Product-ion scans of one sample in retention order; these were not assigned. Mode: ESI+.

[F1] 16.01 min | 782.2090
82.0779 / 33
176.1470 / 41
228.8129 / 81
302.2047 / 41
329.2010 / 36
332.2297 / 62
350.2187 / 34
388.2328 / 34
468.3144 / 100
468.3703 / 62
501.4747 / 41
524.8389 / 52
538.6619 / 34
543.3777 / 84
555.8720 / 43
583.9105 / 45
620.8859 / 40
737.4178 / 88
737.6174 / 45
741.0037 / 41
765.7364 / 59
766.0013 / 64

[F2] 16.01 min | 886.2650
69.0499 / 5
275.2045 / 7
307.1695 / 6
358.1226 / 6
391.2015 / 5
413.0820 / 8
455.8594 / 7
547.8690 / 7
647.9238 / 20
702.1627 / 8
758.2484 / 8
853.7416 / 7
864.4629 / 5
882.5346 / 11
886.2585 / 100

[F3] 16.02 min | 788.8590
117.0934 / 2
136.9262 / 3
217.0161 / 2
249.1845 / 2
396.2197 / 2
440.0856 / 2
521.4012 / 2
525.4183 / 4
552.0262 / 2
562.8065 / 2
644.4505 / 3
664.7913 / 5
680.4689 / 3
685.7186 / 3
704.9109 / 3
706.9785 / 6
724.0950 / 2
727.2274 / 2
732.4728 / 3
742.9182 / 2
748.9426 / 2
788.8657 / 100

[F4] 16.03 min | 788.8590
89.8880 / 2
157.1259 / 3
167.0872 / 1
181.0510 / 2
217.9464 / 2
302.2111 / 2
337.0748 / 2
487.3224 / 2
497.3903 / 2
545.3743 / 3
553.4456 / 2
556.8988 / 2
557.2369 / 3
627.4438 / 1
643.9408 / 1
667.4193 / 2
704.5444 / 2
752.4603 / 2
769.5169 / 1
769.8552 / 2
771.9141 / 1
788.8665 / 100

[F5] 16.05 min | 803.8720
163.1409 / 3
309.2117 / 3
311.0610 / 3
317.1886 / 2
338.7189 / 3
379.0726 / 3
435.5115 / 3
472.7309 / 3
531.8261 / 2
533.5181 / 3
534.8359 / 4
547.8379 / 3
570.3030 / 3
677.4685 / 7
679.4568 / 7
722.9836 / 4
729.5414 / 3
730.5600 / 3
753.1094 / 3
759.7165 / 2
791.1835 / 3
803.8680 / 100

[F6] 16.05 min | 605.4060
226.9684 / 70
285.1355 / 67
291.1800 / 78
301.2115 / 74
316.1519 / 93
323.9558 / 89
497.3802 / 70
517.9703 / 67
537.4495 / 100

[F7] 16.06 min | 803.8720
194.1268 / 4
197.9221 / 4
296.2959 / 3
314.2144 / 3
419.2121 / 3
438.2813 / 3
464.8840 / 4
464.8975 / 3
522.3508 / 5
557.4381 / 3
637.1747 / 4
642.9266 / 5
729.5414 / 3
730.5612 / 4
761.6316 / 4
791.8479 / 3
803.8801 / 100

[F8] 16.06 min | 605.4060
194.1233 / 20
301.0613 / 49
301.1741 / 21
316.0818 / 29
352.2211 / 25
368.2961 / 24
380.7611 / 100
436.1457 / 21
437.2296 / 23
565.4791 / 23

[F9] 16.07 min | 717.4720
133.0850 / 44
155.1762 / 40
244.1663 / 63
276.9030 / 42
301.0932 / 79
343.2218 / 42
398.2928 / 46
421.0307 / 42
435.2809 / 37
439.6541 / 100
500.8435 / 40
575.8685 / 35
587.4949 / 54
636.9728 / 40
698.1520 / 38
699.5267 / 35

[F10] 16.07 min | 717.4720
88.0425 / 50
292.2341 / 32
333.1491 / 38
372.1602 / 38
382.0378 / 39
385.0818 / 36
422.2743 / 39
445.9261 / 54
501.2500 / 45
518.9342 / 36
531.2256 / 32
542.0340 / 45
561.8700 / 32
564.3750 / 100
636.9894 / 89
676.9409 / 32
677.4670 / 71
680.4703 / 54

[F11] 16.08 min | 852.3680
187.0915 / 38
461.9762 / 47
591.4901 / 57
593.3785 / 36
626.4825 / 36
659.4741 / 40
679.4781 / 100
686.4301 / 45
702.7549 / 38
716.9874 / 85
787.0140 / 45
789.1778 / 38
789.6311 / 38
798.1464 / 38
812.5233 / 34
824.5690 / 41
825.2421 / 40
838.0610 / 66

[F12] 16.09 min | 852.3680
95.0844 / 30
244.1631 / 35
362.2188 / 25
407.0365 / 32
429.1152 / 27
491.3646 / 32
511.5798 / 23
572.1010 / 100
575.5175 / 31
583.4595 / 26
616.0939 / 44
617.8503 / 25
649.0835 / 43
652.0519 / 32
653.5782 / 36
688.5452 / 32
710.2114 / 33
726.8433 / 23
804.6685 / 25
827.5203 / 31
834.2272 / 88
852.3562 / 25

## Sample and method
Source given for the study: cover crops
Preparation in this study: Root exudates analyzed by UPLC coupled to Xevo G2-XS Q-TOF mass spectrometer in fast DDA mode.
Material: root exudate
Study: CoverCrop RootExudates LCMS/MS DDA
